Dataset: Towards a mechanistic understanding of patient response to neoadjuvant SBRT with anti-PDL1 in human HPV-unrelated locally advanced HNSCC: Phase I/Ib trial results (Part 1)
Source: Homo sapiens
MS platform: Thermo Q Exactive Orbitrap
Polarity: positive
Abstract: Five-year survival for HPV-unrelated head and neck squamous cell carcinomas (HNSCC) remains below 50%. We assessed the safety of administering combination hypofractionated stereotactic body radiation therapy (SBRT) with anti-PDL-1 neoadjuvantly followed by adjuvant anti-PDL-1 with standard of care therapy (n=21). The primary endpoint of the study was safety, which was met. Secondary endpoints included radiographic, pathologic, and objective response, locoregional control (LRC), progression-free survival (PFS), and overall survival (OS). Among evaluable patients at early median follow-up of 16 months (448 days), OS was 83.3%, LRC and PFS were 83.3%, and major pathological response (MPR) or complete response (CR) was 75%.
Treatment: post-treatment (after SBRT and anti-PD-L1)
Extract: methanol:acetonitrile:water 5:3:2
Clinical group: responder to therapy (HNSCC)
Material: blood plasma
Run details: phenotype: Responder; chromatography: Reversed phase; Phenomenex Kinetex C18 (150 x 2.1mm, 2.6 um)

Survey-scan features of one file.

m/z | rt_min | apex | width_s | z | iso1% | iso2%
85.053 | 3.40 | 2.0e4 | 3 | - | - | -
125.048 | 3.40 | 1.8e4 | 3 | - | - | -
144.077 | 3.41 | 3.1e4 | 11 | - | - | -
164.069 | 3.41 | 2.4e4 | 5 | - | - | -
758.568 | 3.41 | 1.0e5 | 2 | - | - | -
416.364 | 3.41 | 7.0e4 | 2 | - | - | -
86.037 | 3.41 | 3.1e4 | 4 | - | - | -
156.113 | 3.41 | 2.7e4 | 6 | - | - | -
121.040 | 3.41 | 2.6e4 | 4 | - | - | -
628.193 | 3.41 | 2.5e4 | 7 | - | - | -
169.946 | 3.41 | 2.4e4 | 3 | - | - | -
139.988 | 3.41 | 1.8e4 | 4 | - | - | -
310.310 | 3.42 | 1.1e5 | 4 | 1 | 28 | -
284.294 | 3.42 | 2.8e4 | 2 | - | - | -
135.055 | 3.42 | 2.5e4 | 4 | - | - | -
138.055 | 3.42 | 2.4e4 | 5 | - | - | -
115.076 | 3.42 | 1.9e4 | 2 | - | - | -
104.107 | 3.43 | 2.7e5 | 2 | - | - | -
167.930 | 3.43 | 3.8e4 | 27 | - | - | -
119.082 | 3.43 | 3.7e4 | 8 | - | - | -
130.098 | 3.43 | 1.8e4 | 4 | - | - | -
161.078 | 3.43 | 2.4e4 | 3 | - | - | -
239.104 | 3.43 | 2.4e4 | 12 | - | - | -
154.093 | 3.43 | 2.0e4 | 3 | - | - | -
71.025 | 3.43 | 1.8e4 | 2 | - | - | -
165.090 | 3.44 | 8.8e4 | 24 | - | - | -
80.038 | 3.44 | 7.1e4 | 8 | - | - | -
110.060 | 3.44 | 4.8e4 | 30 | - | - | -
232.119 | 3.44 | 4.7e4 | 32 | - | - | -
155.101 | 3.44 | 4.4e4 | 15 | - | - | -
73.049 | 3.44 | 3.3e4 | 14 | - | - | -
106.053 | 3.44 | 3.3e4 | 11 | - | - | -
201.096 | 3.44 | 3.0e4 | 16 | - | - | -
175.061 | 3.44 | 2.7e4 | 4 | - | - | -
127.070 | 3.44 | 2.2e4 | 7 | - | - | -
151.087 | 3.44 | 2.1e4 | 4 | - | - | -
269.211 | 3.44 | 2.1e4 | 4 | - | - | -
111.056 | 3.44 | 2.8e5 | 29 | - | - | -
97.053 | 3.45 | 5.3e4 | 4 | - | - | -
136.082 | 3.45 | 4.3e4 | 28 | - | - | -
86.037 | 3.45 | 3.5e4 | 5 | - | - | -
164.095 | 3.45 | 3.1e4 | 6 | - | - | -
149.071 | 3.45 | 3.1e4 | 31 | - | - | -
150.077 | 3.45 | 2.9e4 | 21 | - | - | -
109.102 | 3.45 | 2.4e4 | 4 | - | - | -
122.084 | 3.45 | 3.9e4 | 23 | - | - | -
464.130 | 3.45 | 3.8e4 | 15 | - | - | -
178.097 | 3.45 | 3.7e4 | 16 | - | - | -
135.075 | 3.45 | 3.3e4 | 19 | - | - | -
520.339 | 3.45 | 3.2e4 | 9 | - | - | -
231.135 | 3.45 | 3.0e4 | 26 | - | - | -
611.166 | 3.45 | 2.9e4 | 5 | - | - | -
164.056 | 3.45 | 2.0e4 | 4 | - | - | -
786.600 | 3.46 | 2.7e5 | 2 | 1 | 54 | 16
808.582 | 3.46 | 1.7e5 | 1 | - | - | -
369.351 | 3.46 | 1.5e5 | 1 | - | - | -
758.568 | 3.46 | 1.1e5 | 2 | - | - | -
806.567 | 3.46 | 1.0e5 | 2 | - | - | -
631.802 | 3.46 | 9.2e4 | 1 | - | - | -
774.598 | 3.46 | 7.0e4 | 2 | - | - | -
146.117 | 3.46 | 5.4e4 | 4 | - | - | -
83.081 | 3.46 | 4.7e4 | 20 | - | - | -
217.104 | 3.46 | 4.0e4 | 3 | - | - | -
554.175 | 3.46 | 3.8e4 | 5 | - | - | -
227.154 | 3.46 | 3.3e4 | 5 | - | - | -
173.078 | 3.46 | 2.7e4 | 5 | - | - | -
89.035 | 3.46 | 2.3e4 | 10 | - | - | -
170.096 | 3.46 | 1.9e4 | 6 | - | - | -
213.098 | 3.46 | 1.9e4 | 4 | - | - | -
74.024 | 3.46 | 1.8e4 | 4 | - | - | -
97.053 | 3.47 | 5.4e4 | 4 | - | - | -
203.112 | 3.47 | 2.3e4 | 10 | - | - | -
81.053 | 3.47 | 2.3e4 | 2 | - | - | -
118.040 | 3.47 | 2.2e4 | 6 | - | - | -
211.119 | 3.47 | 1.8e4 | 3 | - | - | -
169.145 | 3.48 | 4.2e4 | 23 | - | - | -
154.086 | 3.48 | 2.5e4 | 5 | - | - | -
152.071 | 3.48 | 2.1e4 | 4 | - | - | -
281.247 | 3.48 | 1.7e4 | 2 | - | - | -
138.055 | 3.49 | 2.2e4 | 3 | - | - | -
182.985 | 3.50 | 2.2e5 | 1 | - | - | -
165.031 | 3.50 | 4.3e4 | 31 | - | - | -
121.051 | 3.50 | 4.0e4 | 23 | - | - | -
164.093 | 3.50 | 3.6e4 | 22 | - | - | -
122.048 | 3.50 | 2.3e4 | 2 | - | - | -
151.069 | 3.50 | 2.2e4 | 5 | - | - | -
145.050 | 3.50 | 2.0e4 | 3 | - | - | -
131.533 | 3.50 | 1.9e4 | 5 | - | - | -
100.087 | 3.51 | 3.6e4 | 26 | - | - | -
116.107 | 3.51 | 2.9e4 | 28 | - | - | -
122.097 | 3.51 | 2.9e4 | 4 | - | - | -
208.957 | 3.51 | 2.8e4 | 6 | - | - | -
298.082 | 3.51 | 2.6e4 | 3 | - | - | -
145.985 | 3.51 | 2.5e4 | 10 | - | - | -
152.101 | 3.51 | 1.9e4 | 5 | - | - | -
254.247 | 3.51 | 3.2e4 | 15 | - | - | -
227.154 | 3.51 | 2.8e4 | 4 | - | - | -
100.113 | 3.51 | 2.7e4 | 10 | - | - | -
240.232 | 3.51 | 2.6e4 | 10 | - | - | -
186.077 | 3.52 | 8.5e4 | 12 | - | - | -
98.080 | 3.52 | 7.8e4 | 22 | - | - | -
82.638 | 3.52 | 7.4e4 | 5 | - | - | -
83.487 | 3.52 | 7.4e4 | 8 | - | - | -
162.077 | 3.52 | 6.1e4 | 11 | - | - | -
189.077 | 3.52 | 5.1e4 | 15 | - | - | -
257.114 | 3.52 | 5.0e4 | 4 | - | - | -
143.081 | 3.52 | 4.9e4 | 31 | - | - | -
283.263 | 3.52 | 4.2e4 | 35 | - | - | -
127.074 | 3.52 | 4.1e4 | 25 | - | - | -
83.074 | 3.52 | 3.4e4 | 18 | - | - | -
191.129 | 3.52 | 3.4e4 | 25 | - | - | -
175.061 | 3.52 | 3.1e4 | 5 | - | - | -
185.082 | 3.52 | 3.1e4 | 7 | - | - | -
151.087 | 3.52 | 2.7e4 | 10 | - | - | -
130.097 | 3.52 | 2.5e4 | 4 | - | - | -
595.134 | 3.52 | 2.5e4 | 4 | - | - | -
177.077 | 3.53 | 2.7e5 | 34 | 1 | 10 | -
164.082 | 3.53 | 1.4e5 | 32 | - | - | -
159.066 | 3.53 | 1.4e5 | 13 | - | - | -
173.082 | 3.53 | 1.2e5 | 25 | - | - | -
121.076 | 3.53 | 1.1e5 | 23 | - | - | -
151.061 | 3.53 | 1.0e5 | 26 | - | - | -
190.071 | 3.53 | 9.4e4 | 32 | - | - | -
174.077 | 3.53 | 9.2e4 | 16 | - | - | -
133.063 | 3.53 | 8.9e4 | 26 | - | - | -
137.071 | 3.53 | 8.6e4 | 13 | - | - | -
142.097 | 3.53 | 8.1e4 | 18 | - | - | -
178.108 | 3.53 | 7.9e4 | 33 | - | - | -
162.066 | 3.53 | 7.0e4 | 15 | - | - | -
141.102 | 3.53 | 6.9e4 | 24 | - | - | -
189.113 | 3.53 | 6.2e4 | 12 | - | - | -
121.059 | 3.53 | 5.9e4 | 23 | - | - | -
110.084 | 3.53 | 5.5e4 | 14 | - | - | -
229.119 | 3.53 | 4.7e4 | 15 | - | - | -
113.060 | 3.53 | 4.6e4 | 2 | - | - | -
192.088 | 3.53 | 4.6e4 | 12 | - | - | -
164.118 | 3.53 | 4.1e4 | 25 | - | - | -
149.045 | 3.53 | 3.7e4 | 30 | - | - | -
86.037 | 3.53 | 3.4e4 | 2 | - | - | -
192.100 | 3.53 | 3.3e4 | 36 | - | - | -
135.075 | 3.53 | 3.2e4 | 14 | - | - | -
205.096 | 3.53 | 3.2e4 | 12 | - | - | -
135.092 | 3.53 | 2.0e4 | 4 | - | - | -
593.157 | 3.53 | 5.9e4 | 44 | - | - | -
204.124 | 3.53 | 5.3e4 | 21 | - | - | -
225.060 | 3.53 | 4.9e4 | 30 | - | - | -
628.193 | 3.53 | 2.9e4 | 7 | - | - | -
81.054 | 3.53 | 2.2e4 | 4 | - | - | -
139.988 | 3.53 | 2.1e4 | 5 | - | - | -
213.142 | 3.53 | 1.7e4 | 2 | - | - | -
585.270 | 3.54 | 9.1e4 | 2 | 1 | 31 | -
584.262 | 3.54 | 4.4e4 | 2 | - | - | -
299.139 | 3.54 | 3.4e4 | 3 | - | - | -
97.053 | 3.55 | 5.9e4 | 7 | - | - | -
134.045 | 3.55 | 2.2e4 | 3 | - | - | -
595.155 | 3.55 | 2.5e4 | 3 | - | - | -
128.058 | 3.56 | 7.9e4 | 22 | - | - | -
151.098 | 3.57 | 2.5e5 | 26 | - | - | -
102.075 | 3.57 | 1.3e5 | 31 | - | - | -
114.103 | 3.57 | 7.5e4 | 11 | - | - | -
113.091 | 3.57 | 3.9e4 | 14 | - | - | -
110.080 | 3.57 | 3.8e4 | 26 | - | - | -
137.107 | 3.57 | 3.2e4 | 11 | - | - | -
86.037 | 3.57 | 2.8e4 | 6 | - | - | -
160.087 | 3.57 | 5.1e4 | 24 | - | - | -
113.060 | 3.57 | 4.8e4 | 6 | - | - | -
83.040 | 3.57 | 4.7e4 | 11 | - | - | -
594.157 | 3.57 | 4.3e4 | 35 | - | - | -
114.043 | 3.57 | 4.2e4 | 22 | - | - | -
178.990 | 3.57 | 3.5e4 | 10 | - | - | -
89.507 | 3.57 | 3.4e4 | 7 | - | - | -
94.041 | 3.57 | 2.8e4 | 25 | - | - | -
135.055 | 3.57 | 2.7e4 | 2 | - | - | -
159.113 | 3.57 | 2.6e4 | 36 | - | - | -
153.066 | 3.57 | 2.5e4 | 22 | - | - | -
85.053 | 3.57 | 2.5e4 | 17 | - | - | -
217.119 | 3.57 | 2.3e4 | 15 | - | - | -
92.037 | 3.57 | 2.0e4 | 1 | - | - | -
595.135 | 3.58 | 2.4e4 | 4 | - | - | -
271.226 | 3.58 | 2.0e4 | 4 | - | - | -
786.599 | 3.58 | 3.5e5 | 1 | 1 | 57 | -
369.351 | 3.58 | 2.9e5 | 2 | 1 | 25 | -
758.568 | 3.58 | 1.6e5 | 1 | 1 | 54 | -
808.582 | 3.58 | 1.6e5 | 1 | 1 | 64 | -
774.599 | 3.58 | 9.2e4 | 2 | - | - | -
734.568 | 3.58 | 8.6e4 | 3 | - | - | -
391.284 | 3.58 | 7.8e4 | 2 | - | - | -
807.570 | 3.58 | 6.4e4 | 4 | - | - | -
748.583 | 3.58 | 5.5e4 | 4 | - | - | -
780.550 | 3.58 | 5.4e4 | 8 | - | - | -
805.553 | 3.58 | 5.3e4 | 4 | - | - | -
108.081 | 3.58 | 3.5e4 | 7 | - | - | -
75.101 | 3.58 | 3.4e4 | 10 | - | - | -
131.533 | 3.58 | 2.6e4 | 3 | - | - | -
163.061 | 3.59 | 1.2e5 | 26 | - | - | -
93.045 | 3.59 | 1.2e5 | 23 | - | - | -
119.061 | 3.59 | 9.6e4 | 26 | - | - | -
100.027 | 3.59 | 6.1e4 | 3 | - | - | -
216.124 | 3.59 | 5.2e4 | 15 | - | - | -
96.045 | 3.59 | 4.4e4 | 27 | - | - | -
